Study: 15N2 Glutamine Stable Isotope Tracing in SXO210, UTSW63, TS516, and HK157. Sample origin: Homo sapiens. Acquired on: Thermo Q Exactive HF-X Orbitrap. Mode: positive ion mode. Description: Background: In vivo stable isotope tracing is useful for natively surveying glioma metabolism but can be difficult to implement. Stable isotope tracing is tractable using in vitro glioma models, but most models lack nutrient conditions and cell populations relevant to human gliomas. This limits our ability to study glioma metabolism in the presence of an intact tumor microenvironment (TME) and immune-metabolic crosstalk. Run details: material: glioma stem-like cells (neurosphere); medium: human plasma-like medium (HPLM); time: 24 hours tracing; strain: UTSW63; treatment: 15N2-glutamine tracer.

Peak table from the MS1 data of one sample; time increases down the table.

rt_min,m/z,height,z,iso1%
8.62,279.940,6.9e4,-,-
8.62,343.011,6.3e4,-,-
8.62,363.968,5.7e4,-,-
8.62,124.937,4.8e4,-,-
8.62,369.007,4.3e4,-,-
8.62,247.964,3.5e4,-,-
8.62,380.938,3.1e4,-,-
8.62,467.942,2.5e4,-,-
8.62,323.976,2.4e4,-,-
8.62,72.081,2.0e4,-,-
8.62,118.065,2.0e4,-,-
8.64,223.945,2.3e5,-,-
8.64,305.026,1.5e5,-,-
8.64,283.044,1.5e5,-,-
8.64,120.966,1.3e5,-,-
8.64,327.008,1.2e5,-,-
8.64,277.138,1.1e5,-,-
8.64,220.003,9.9e4,-,-
8.64,79.989,9.8e4,-,-
8.64,364.993,9.2e4,-,-
8.64,239.919,9.1e4,-,-
8.64,348.990,8.9e4,-,-
8.64,263.966,8.2e4,-,-
8.64,345.958,6.1e4,-,-
8.64,342.982,5.7e4,-,-
8.64,490.948,5.6e4,-,-
8.64,141.995,4.6e4,-,-
8.64,506.923,4.3e4,-,-
8.64,386.974,4.2e4,-,-
8.64,130.061,3.5e4,-,-
8.64,383.914,3.3e4,-,-
8.64,271.103,3.2e4,-,-
8.64,461.890,3.1e4,-,-
8.64,167.979,2.8e4,-,-
8.64,160.096,2.6e4,-,-
8.64,484.940,2.6e4,-,-
8.64,142.031,2.5e4,-,-
8.64,532.000,2.4e4,-,-
8.64,446.984,2.4e4,-,-
8.64,386.945,2.0e4,-,-
8.64,198.943,2.0e4,-,-
8.66,241.985,1.4e5,-,-
8.66,217.937,1.1e5,-,-
8.66,142.029,6.1e4,-,-
8.66,379.941,5.5e4,-,-
8.66,516.025,4.3e4,-,-
8.66,339.949,4.0e4,-,-
8.66,297.081,3.9e4,-,-
8.66,263.938,3.4e4,-,-
8.66,203.962,3.4e4,-,-
8.66,487.026,3.4e4,-,-
8.66,210.997,3.3e4,-,-
8.66,158.012,2.5e4,-,-
8.66,545.918,2.1e4,-,-
8.68,142.029,5.0e4,-,-
8.68,257.959,4.6e4,-,-
8.68,375.936,3.6e4,-,-
8.68,452.015,2.5e4,-,-
8.68,324.000,2.4e4,-,-
8.70,367.990,6.3e4,-,-
8.70,239.069,4.9e4,-,-
8.70,383.963,4.2e4,-,-
8.70,159.112,2.9e4,-,-
8.70,251.096,2.8e4,-,-
8.72,136.061,1.8e5,-,-
8.72,302.018,6.2e4,-,-
8.72,134.117,3.4e4,-,-
8.72,209.012,1.9e4,-,-
8.74,502.037,7.3e4,-,-
8.74,219.026,6.9e4,-,-
8.74,276.118,5.7e4,-,-
8.74,244.078,5.0e4,-,-
8.74,539.993,3.5e4,-,-
8.74,405.945,3.3e4,-,-
8.74,647.090,3.2e4,-,-
8.74,268.102,3.1e4,-,-
8.74,524.018,2.9e4,-,-
8.74,218.124,2.8e4,-,-
8.76,250.092,2.5e5,-,-
8.76,480.055,1.8e5,-,-
8.76,298.095,8.2e4,-,-
8.76,496.029,7.7e4,-,-
8.76,122.056,6.0e4,-,-
8.76,518.011,5.5e4,-,-
8.76,519.099,4.5e4,-,-
8.76,263.060,4.4e4,-,-
8.76,320.088,3.8e4,-,-
8.76,550.123,3.6e4,-,-
8.76,119.081,3.0e4,-,-
8.76,344.980,3.0e4,-,-
8.76,344.013,2.2e4,-,-
8.76,209.068,1.9e4,-,-
8.78,458.073,1.6e5,-,-
8.78,248.034,1.3e5,-,-
8.78,655.084,8.5e4,1,36
8.78,232.060,7.5e4,-,-
8.78,541.080,7.3e4,-,-
8.78,656.966,5.9e4,-,-
8.78,633.101,5.4e4,-,-
8.78,416.984,4.9e4,-,-
